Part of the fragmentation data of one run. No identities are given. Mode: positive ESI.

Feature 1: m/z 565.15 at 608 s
• 448.71|100
• 446.67|80
• 506.84|70
• 528.82|54
• 447.78|49
• 546.27|45
• 505.84|42
• 547.30|40
• 507.93|32
• 529.86|27
• 504.89|26
• 527.78|23
• 449.80|19
• 437.10|15
• 520.08|14
• 521.23|10
• 445.81|9
• 504.05|8

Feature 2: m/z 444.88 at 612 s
• 400.13|100
• 386.86|73
• 426.30|48
• 328.81|47
• 326.83|46
• 385.92|41
• 384.29|37
• 427.24|31
• 327.86|26
• 329.88|21
• 401.21|21
• 385.12|19
• 408.80|11
• 414.28|10
• 399.20|10
• 407.95|10
• 211.04|9
• 428.09|9

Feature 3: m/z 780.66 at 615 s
• 664.43|100
• 721.33|69
• 722.42|55
• 662.42|46
• 744.58|26
• 663.58|24
• 720.34|20
• 743.43|19
• 761.44|15
• 661.47|14
• 723.45|13
• 762.52|13
• 665.56|10
• 763.37|10
• 655.45|8
• 597.53|7
• 719.78|6
• 546.57|6

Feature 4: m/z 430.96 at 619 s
• 372.67|100
• 314.82|70
• 312.80|52
• 371.00|50
• 311.27|40
• 371.98|38
• 413.04|35
• 196.78|34
• 412.10|28
• 373.96|18
• 198.83|18
• 395.00|17
• 387.00|16
• 313.92|16
• 393.91|16
• 388.00|12
• 413.99|12
• 395.80|11

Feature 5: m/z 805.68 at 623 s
• 745.32|100
• 747.34|45
• 746.41|41
• 621.47|11
• 623.49|10
• 688.41|8
• 768.51|6
• 787.45|6
• 622.43|6
• 686.38|5
• 690.46|4

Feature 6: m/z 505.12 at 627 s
• 388.71|100
• 386.82|62
• 446.94|53
• 487.09|50
• 446.01|45
• 445.04|43
• 387.83|35
• 486.19|33
• 468.84|27
• 467.84|27
• 447.88|20
• 385.96|16
• 272.73|16
• 389.86|16
• 488.06|12
• 469.82|11
• 270.77|11
• 437.04|9

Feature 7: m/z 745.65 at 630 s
• 621.50|100
• 628.55|78
• 629.72|54
• 708.49|48
• 686.61|42
• 626.65|38
• 622.51|32
• 726.95|25
• 709.07|24
• 709.75|23
• 687.53|21
• 727.48|19
• 627.61|17
• 688.54|17
• 728.07|15
• 702.44|13
• 684.61|11
• 706.96|10

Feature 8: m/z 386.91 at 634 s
• 327.92|100
• 328.89|90
• 270.81|64
• 369.09|63
• 368.13|54
• 326.96|49
• 330.01|40
• 256.81|30
• 211.07|26
• 343.09|26
• 350.94|26
• 269.98|23
• 268.96|21
• 344.16|19
• 350.05|19
• 325.87|16
• 267.95|15
• 370.07|14

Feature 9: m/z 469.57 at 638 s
• 451.21|100
• 411.02|76
• 452.20|54
• 450.32|48
• 432.92|46
• 412.06|40
• 329.18|39
• 408.36|36
• 350.84|32
• 352.93|31
• 433.83|26
• 409.06|18
• 425.05|16
• 213.08|16
• 431.04|14
• 410.09|8
• 400.87|7
• 353.95|5

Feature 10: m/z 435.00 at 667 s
• 376.87|100
• 417.06|82
• 316.81|54
• 398.95|53
• 416.07|52
• 375.78|40
• 374.78|39
• 318.91|39
• 397.93|37
• 377.91|36
• 399.94|31
• 317.87|21
• 418.19|18
• 319.91|18
• 315.96|11
• 198.83|11
• 390.98|10
• 366.91|9

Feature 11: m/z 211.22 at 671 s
• 192.99|100
• 194.02|37
• 183.12|30
• 194.99|24
• 62.82|23
• 169.08|18
• 82.81|12
• 80.86|12
• 166.04|11
• 210.91|11
• 192.13|11
• 155.00|9
• 184.09|8
• 175.01|7
• 145.91|7
• 166.86|5

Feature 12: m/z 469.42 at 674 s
• 410.99|100
• 450.37|98
• 451.30|81
• 432.93|49
• 352.88|48
• 408.30|46
• 433.95|32
• 350.85|32
• 329.20|31
• 408.98|25
• 411.92|23
• 400.91|23
• 452.31|19
• 412.69|15
• 431.86|13
• 353.94|13
• 213.17|11
• 423.00|9

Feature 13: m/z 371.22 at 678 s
• 254.72|100
• 312.90|33
• 353.13|31
• 352.20|23
• 310.83|20
• 312.03|12
• 335.03|12
• 354.14|12
• 268.31|9
• 327.01|8
• 314.02|8
• 334.18|8
• 328.10|7
• 355.01|7
• 283.27|6
• 324.96|5
• 342.13|4
• 302.99|4

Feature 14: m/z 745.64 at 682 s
• 621.38|100
• 708.61|43
• 622.48|34
• 628.96|33
• 686.72|27
• 628.42|25
• 726.50|24
• 727.22|24
• 687.81|20
• 626.60|19
• 630.42|19
• 709.59|18
• 701.50|17
• 727.79|16
• 627.62|14
• 629.67|14
• 728.45|11
• 688.55|7

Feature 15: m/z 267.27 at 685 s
• 250.91|100
• 248.92|43
• 251.95|25
• 249.98|22
• 252.98|18
• 150.88|9
• 266.94|9
• 203.06|7
• 135.98|7
• 253.93|7
• 208.88|6
• 198.91|5
• 149.98|5
• 248.06|4

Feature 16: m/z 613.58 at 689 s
• 576.31|100
• 594.42|69
• 494.76|67
• 555.20|65
• 595.40|63
• 554.54|58
• 577.01|57
• 496.72|44
• 556.00|43
• 577.72|41
• 569.36|40
• 596.37|31
• 556.76|29
• 498.53|24
• 497.79|19
• 552.65|15
• 554.00|14
• 574.73|11

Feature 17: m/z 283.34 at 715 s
• 264.99|100
• 267.05|42
• 266.01|28
• 264.17|19
• 94.93|13
• 135.04|11
• 247.98|10
• 268.00|10
• 120.98|9
• 246.95|8
• 109.00|8
• 96.94|7
• 106.92|6
• 224.87|6
• 149.10|6
• 219.26|5
• 85.95|4
• 92.88|4

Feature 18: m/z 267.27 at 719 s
• 250.88|100
• 248.91|42
• 251.90|25
• 249.95|23
• 252.89|23
• 150.92|10
• 266.96|7
• 203.03|6
• 253.99|5
• 135.96|5
• 198.90|4
• 209.00|4
• 224.05|4
• 149.95|3

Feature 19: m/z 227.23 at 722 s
• 208.92|100
• 210.88|77
• 171.00|29
• 210.02|28
• 212.97|26
• 158.95|19
• 167.00|10
• 208.16|9
• 180.94|8
• 199.02|8
• 182.89|6
• 185.01|6
• 124.96|5
• 184.00|4

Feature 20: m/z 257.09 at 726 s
• 198.75|100
• 196.75|30
• 199.97|14
• 238.88|14
• 80.76|7
• 240.08|4
• 138.85|3

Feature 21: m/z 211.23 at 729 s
• 192.98|100
• 194.04|39
• 195.01|27
• 183.05|26
• 169.06|19
• 192.05|13
• 167.94|11
• 210.96|10
• 80.72|10
• 62.82|8
• 197.18|7
• 127.91|7
• 155.00|6
• 167.04|4
• 183.96|4
• 196.14|4

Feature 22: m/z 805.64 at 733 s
• 745.29|100
• 746.30|51
• 747.35|50
• 621.50|11
• 623.51|11
• 622.50|7
• 768.49|6
• 688.57|6
• 766.65|3
• 769.42|3

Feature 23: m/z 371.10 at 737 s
• 254.78|100
• 353.06|72
• 312.86|54
• 352.06|32
• 310.81|24
• 354.08|21
• 335.07|20
• 311.92|16
• 268.32|14
• 311.32|13
• 326.93|12
• 313.96|11
• 334.13|9
• 355.09|7
• 335.99|6
• 328.09|6
• 283.32|5

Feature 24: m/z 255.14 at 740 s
• 196.73|100
• 237.09|18
• 194.03|16
• 195.08|13
• 80.77|7
• 238.12|7
• 211.98|4
• 138.80|4
• 196.11|3

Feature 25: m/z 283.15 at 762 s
• 264.97|100
• 267.00|57
• 265.95|50
• 264.14|34
• 95.04|12
• 247.97|10
• 96.97|9
• 109.01|9
• 135.01|8
• 247.04|8
• 121.02|7
• 224.99|6
• 123.01|5
• 268.05|5
• 163.08|5
• 254.22|5
• 110.96|5
• 239.01|4

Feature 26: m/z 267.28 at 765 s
• 250.87|100
• 249.01|46
• 252.94|25
• 251.89|25
• 250.01|19
• 150.90|7
• 267.01|6
• 253.95|6
• 136.00|4
• 203.09|3

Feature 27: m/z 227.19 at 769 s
• 208.89|100
• 210.89|84
• 210.03|31
• 171.00|26
• 212.97|17
• 158.87|13
• 166.96|11
• 211.96|10
• 180.98|9
• 185.11|8
• 199.00|7
• 208.11|7
• 125.00|7
• 182.95|5
• 199.97|5
• 182.09|3
• 153.18|3
• 189.00|3

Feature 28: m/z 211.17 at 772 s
• 192.97|100
• 194.99|38
• 194.02|36
• 169.09|24
• 183.05|24
• 80.74|18
• 127.97|14
• 192.09|14
• 167.90|14
• 195.91|10
• 150.96|10
• 169.91|7
• 184.09|7
• 154.96|5
• 182.04|5
• 197.04|4
• 165.04|4
• 145.95|4

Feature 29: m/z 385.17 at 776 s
• 367.05|100
• 326.83|78
• 325.92|53
• 324.20|45
• 366.17|41
• 349.03|38
• 327.88|31
• 325.01|30
• 272.06|24
• 347.92|23
• 340.96|17
• 254.78|14
• 268.86|14
• 267.96|13
• 346.96|13
• 256.82|12
• 265.26|12
• 368.17|11

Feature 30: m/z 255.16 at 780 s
• 196.71|100
• 237.07|29
• 194.11|24
• 195.06|16
• 238.05|10
• 212.00|7
• 80.77|7
• 138.82|5
• 94.95|4
• 211.00|3

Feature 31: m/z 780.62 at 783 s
• 721.36|100
• 722.41|49
• 664.54|38
• 743.70|28
• 720.40|27
• 662.88|26
• 762.43|23
• 761.44|20
• 663.78|17
• 744.69|15
• 723.25|13
• 655.51|11
• 763.41|10
• 481.27|7
• 745.36|6
• 499.50|5
• 645.40|4
• 662.05|4

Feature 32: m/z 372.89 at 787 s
• 256.76|100
• 355.10|71
• 354.19|48
• 314.89|41
• 254.82|40
• 337.08|34
• 312.97|26
• 329.00|22
• 335.94|19
• 356.10|16
• 314.00|11
• 316.04|8
• 257.86|6
• 300.95|6
• 311.96|5

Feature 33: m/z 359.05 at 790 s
• 341.24|100
• 340.26|90
• 300.91|63
• 323.02|44
• 322.17|37
• 299.88|36
• 241.91|28
• 321.17|27
• 301.96|27
• 342.28|27
• 298.95|17
• 313.91|10
• 243.82|9
• 316.00|8
• 323.95|8
• 247.05|7
• 240.78|6
• 291.14|6

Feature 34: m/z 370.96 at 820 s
• 254.80|100
• 312.99|42
• 352.12|24
• 312.07|19
• 302.86|19
• 353.04|17
• 254.00|12
• 311.07|12
• 355.05|11
• 354.10|6
• 302.05|4
• 309.95|3
• 134.96|3

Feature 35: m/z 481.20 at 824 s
• 420.39|100
• 422.90|66
• 463.29|55
• 422.10|48
• 362.86|43
• 464.15|42
• 364.82|39
• 412.94|29
• 355.36|18
• 462.09|12
• 421.22|9
• 360.95|9
• 444.09|4

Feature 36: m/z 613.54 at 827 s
• 496.50|100
• 554.67|78
• 494.66|46
• 544.66|42
• 497.87|34
• 576.70|30
• 594.42|27
• 486.76|24
• 555.80|21
• 595.35|20
• 556.59|19
• 498.76|17
• 596.26|17
• 552.68|14
• 546.68|11
• 497.13|8
• 484.91|8
• 545.73|7

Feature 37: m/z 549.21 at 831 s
• 432.72|100
• 430.66|63
• 298.38|55
• 489.99|50
• 532.14|48
• 490.89|48
• 431.83|46
• 511.76|38
• 513.79|32
• 530.11|31
• 433.90|28
• 531.04|27
• 492.02|26
• 512.81|24
• 429.84|16
• 480.73|15
• 488.68|15
• 488.00|10

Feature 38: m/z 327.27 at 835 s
• 210.92|100
• 309.99|36
• 308.99|18
• 159.98|18
• 212.01|14
• 268.98|14
• 308.04|13
• 209.90|9
• 311.08|8
• 269.96|7
• 288.87|7
• 208.86|7
• 176.03|6
• 266.97|6
• 286.86|5
• 284.02|5
• 195.98|5
• 267.97|5

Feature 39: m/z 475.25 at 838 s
• 416.85|100
• 457.04|79
• 358.96|67
• 417.99|64
• 458.18|60
• 416.05|57
• 456.08|51
• 438.95|46
• 356.91|43
• 414.91|41
• 429.99|34
• 437.96|30
• 431.12|30
• 360.00|27
• 358.00|23
• 440.01|21
• 406.91|21
• 266.13|20

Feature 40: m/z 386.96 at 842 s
• 328.86|100
• 327.98|89
• 210.89|83
• 369.01|46
• 326.96|38
• 368.02|34
• 270.95|33
• 268.84|20
• 325.98|15
• 212.02|15
• 343.11|14
• 350.03|12
• 269.95|12
• 370.09|10
• 209.95|10
• 258.82|9
• 272.09|9
• 351.02|9

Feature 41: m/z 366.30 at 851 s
• 305.03|100
• 347.03|84
• 202.95|57
• 306.05|13
• 348.04|12
• 184.93|7
• 334.99|5
• 203.95|4
• 307.04|3

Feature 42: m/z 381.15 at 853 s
• 254.78|100
• 363.06|84
• 322.83|82
• 321.92|62
• 323.83|56
• 320.91|53
• 264.85|46
• 364.14|43
• 344.94|41
• 211.01|39
• 362.04|32
• 343.93|31
• 265.99|31
• 312.86|23
• 263.94|23
• 336.09|16
• 338.10|16
• 342.96|15

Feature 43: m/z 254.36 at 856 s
• 196.71|100
• 194.06|31
• 237.01|26
• 195.03|25
• 196.02|7
• 80.69|6
• 138.76|4
• 238.12|4

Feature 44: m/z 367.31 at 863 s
• 348.03|100
• 306.04|100
• 202.93|38
• 203.93|34
• 307.00|30
• 349.03|27
• 308.76|24
• 305.04|21
• 250.02|8
• 205.00|8
• 350.06|8
• 308.00|7
• 184.98|7
• 309.95|6
• 185.99|6
• 336.15|5
• 250.97|4

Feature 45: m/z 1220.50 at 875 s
• 1201.81|100
• 1200.70|92
• 1182.59|61
• 1184.31|55
• 1183.48|49
• 1102.33|44
• 1104.31|37
• 1103.37|37
• 1162.24|36
• 1174.28|32
• 1196.90|31
• 1196.15|31
• 1161.14|30
• 1173.27|29
• 1202.75|25
• 1160.23|22
• 1101.29|21
• 1191.00|20

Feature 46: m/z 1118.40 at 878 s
• 1100.15|100
• 1098.61|81
• 1099.34|63
• 1080.61|62
• 1002.38|60
• 1081.53|57
• 1082.49|53
• 1060.21|49
• 1059.34|36
• 1058.60|36
• 999.25|36
• 1094.31|34
• 1000.28|32
• 1001.42|30
• 1072.21|24
• 1000.82|24
• 1079.83|20
• 1050.19|20

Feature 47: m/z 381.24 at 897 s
• 254.69|100
• 322.84|89
• 323.94|59
• 211.04|54
• 363.09|50
• 321.94|48
• 264.78|47
• 265.96|44
• 320.91|42
• 344.90|42
• 362.07|32
• 364.05|31
• 263.94|20
• 343.94|20
• 312.83|19
• 342.92|17
• 320.02|15
• 345.92|13

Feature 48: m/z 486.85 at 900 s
• 370.72|100
• 254.70|47
• 428.77|46
• 368.83|33
• 426.22|26
• 369.89|23
• 427.89|22
• 468.24|17
• 367.28|16
• 469.21|15
• 450.96|14
• 427.06|11
• 429.88|10
• 367.94|8
• 418.85|8
• 450.05|6
• 442.97|5
• 470.15|5

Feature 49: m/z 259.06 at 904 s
• 200.75|100
• 198.74|94
• 199.85|38
• 241.02|8
• 140.81|5
• 82.77|5
• 80.79|5
• 242.04|5
• 240.08|3
• 214.02|3

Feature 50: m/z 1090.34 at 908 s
• 974.22|100
• 972.37|71
• 1071.34|67
• 1031.94|50
• 1071.94|47
• 1070.71|47
• 1053.16|43
• 973.43|34
• 1066.17|34
• 1022.21|31
• 1030.31|27
• 971.33|26
• 1054.09|26
• 1072.68|26
• 1052.33|23
• 1060.25|21
• 1055.16|20
• 1031.09|19

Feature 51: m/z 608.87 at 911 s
• 492.58|100
• 490.57|97
• 550.70|39
• 491.74|27
• 548.65|18
• 549.83|17
• 488.65|14
• 374.67|12
• 571.87|11
• 489.71|10
• 590.21|10
• 463.33|10
• 551.89|10
• 572.89|9
• 493.86|9
• 540.85|7
• 591.21|7
• 372.69|6

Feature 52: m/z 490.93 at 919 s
• 374.65|100
• 372.65|77
• 256.72|55
• 432.81|32
• 254.70|21
• 258.71|21
• 431.86|17
• 373.81|16
• 430.76|12
• 433.86|11
• 472.17|10
• 473.06|9
• 453.94|8
• 370.75|8
• 454.95|8
• 371.86|8
• 422.79|5
• 474.01|5

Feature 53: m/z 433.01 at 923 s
• 374.72|100
• 316.72|88
• 314.70|81
• 198.75|57
• 372.69|39
• 315.85|29
• 373.92|29
• 196.70|25
• 415.12|16
• 200.82|16
• 317.88|13
• 396.89|12
• 256.83|12
• 416.21|11
• 395.95|11
• 312.84|10
• 313.87|9
• 371.92|9

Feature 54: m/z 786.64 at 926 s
• 668.32|100
• 670.44|80
• 727.99|26
• 728.52|22
• 666.43|21
• 726.34|20
• 669.57|19
• 768.27|11
• 749.60|9
• 552.60|8
• 550.58|7
• 671.57|7
• 750.42|7
• 767.52|6
• 718.63|5
• 768.99|4
• 729.39|4
• 750.95|4

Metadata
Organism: Geotrichum candidum
Mass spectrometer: LTQ FT
This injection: material: microbial culture; strain: BW242A; method: flow-probe liquid microjunction sampling, LTQ FT, MS1
Dataset: 40 Microbial Strains Worldwide Real-Time Metabolomics Using Flow-Probe Raw Thermo Files
MassIVE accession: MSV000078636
